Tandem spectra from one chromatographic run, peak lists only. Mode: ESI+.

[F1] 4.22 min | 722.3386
259.022 [25] 382.222 [33] 412.159 [29] 414.085 [43] 545.086 [27] 559.242 [23] 574.229 [27] 575.262 [40] 576.224 [169] 576.470 [36] 577.271 [43] 659.960 [25] 704.406 [999] 704.662 [27] 705.405 [380] 706.359 [118] 720.274 [163] 720.442 [71]

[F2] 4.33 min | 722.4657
333.804 [147] 395.147 [89] 413.084 [60] 414.140 [250] 464.834 [58] 507.235 [125] 560.366 [115] 575.151 [87] 576.206 [374] 577.298 [252] 578.261 [81] 578.499 [58] 638.951 [106] 704.340 [999] 704.509 [204] 705.343 [252] 706.398 [455] 720.444 [360]

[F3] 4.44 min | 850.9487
364.169 [37] 365.991 [40] 378.082 [35] 396.128 [270] 397.188 [164] 558.178 [47] 558.330 [33] 560.152 [18] 704.411 [816] 704.545 [95] 704.743 [54] 705.368 [999] 705.568 [52] 706.406 [334] 707.433 [19] 712.147 [44] 739.397 [20] 789.023 [22]

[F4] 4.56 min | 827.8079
248.942 [10] 290.965 [358] 291.960 [47] 460.897 [12] 503.022 [13] 559.117 [999] 559.376 [33] 560.121 [258] 561.164 [54]

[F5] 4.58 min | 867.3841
412.053 [66] 413.080 [65] 414.083 [98] 414.320 [83] 415.202 [48] 577.197 [33] 706.404 [33] 720.352 [332] 720.553 [87] 721.383 [309] 722.391 [999] 723.356 [281] 823.355 [41] 848.512 [44] 850.521 [234] 851.490 [187] 851.608 [34] 865.550 [49]

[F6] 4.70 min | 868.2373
378.112 [81] 379.134 [24] 396.142 [71] 397.206 [22] 414.104 [205] 415.139 [95] 576.323 [45] 577.469 [17] 661.303 [16] 722.414 [999] 722.706 [52] 723.374 [519] 724.386 [125] 850.505 [130] 851.417 [34] 851.665 [43] 852.374 [25] 866.479 [164]

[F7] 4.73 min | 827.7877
290.984 [366] 292.089 [134] 398.866 [44] 544.991 [41] 559.124 [999] 560.062 [134] 560.834 [46] 561.118 [79] 582.065 [55] 642.148 [45] 684.960 [43] 705.397 [41] 724.272 [41] 727.335 [51] 750.991 [40] 777.491 [55] 791.459 [38] 808.318 [67]

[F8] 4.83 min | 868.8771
380.204 [258] 414.172 [277] 415.027 [189] 415.174 [155] 426.022 [108] 518.773 [123] 679.085 [109] 701.959 [143] 722.455 [999] 723.338 [662] 724.390 [930] 725.427 [119] 726.334 [129] 787.992 [118] 850.482 [273] 851.139 [136] 851.409 [197] 852.449 [131]

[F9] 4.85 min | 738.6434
260.145 [90] 382.141 [444] 396.252 [127] 397.173 [239] 411.055 [91] 414.180 [184] 431.066 [149] 558.197 [401] 574.251 [138] 595.116 [100] 674.166 [131] 706.295 [92] 708.297 [83] 719.401 [166] 720.332 [999] 720.513 [101] 721.403 [423] 722.410 [211]

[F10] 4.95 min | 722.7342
253.096 [31] 380.138 [32] 396.122 [40] 398.163 [89] 414.085 [42] 414.302 [23] 558.206 [22] 560.278 [250] 561.285 [118] 562.463 [19] 576.293 [50] 577.292 [25] 579.173 [43] 704.394 [999] 704.651 [40] 705.360 [414] 706.275 [105] 706.484 [40]

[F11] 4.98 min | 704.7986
364.149 [122] 365.112 [16] 366.106 [29] 378.128 [29] 379.234 [72] 380.168 [95] 381.311 [19] 396.124 [89] 397.190 [30] 398.153 [412] 399.207 [84] 558.271 [150] 558.426 [16] 559.321 [51] 560.303 [999] 560.621 [52] 561.296 [317] 689.262 [28]

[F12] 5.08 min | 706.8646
366.183 [22] 380.140 [67] 381.165 [35] 398.157 [495] 399.174 [160] 560.281 [999] 560.614 [16] 561.286 [454] 562.302 [98] 563.193 [12]

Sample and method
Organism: Fungi
Instrument: amaZon X
Preparation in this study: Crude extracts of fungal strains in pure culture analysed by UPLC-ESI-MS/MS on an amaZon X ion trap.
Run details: material: crude extract of pure fungal culture; setting: root endosphere isolate; method: UPLC-ESI-MS/MS, amaZon X
Project: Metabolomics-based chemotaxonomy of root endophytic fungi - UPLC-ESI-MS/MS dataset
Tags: Endophytes, Fungi
MassIVE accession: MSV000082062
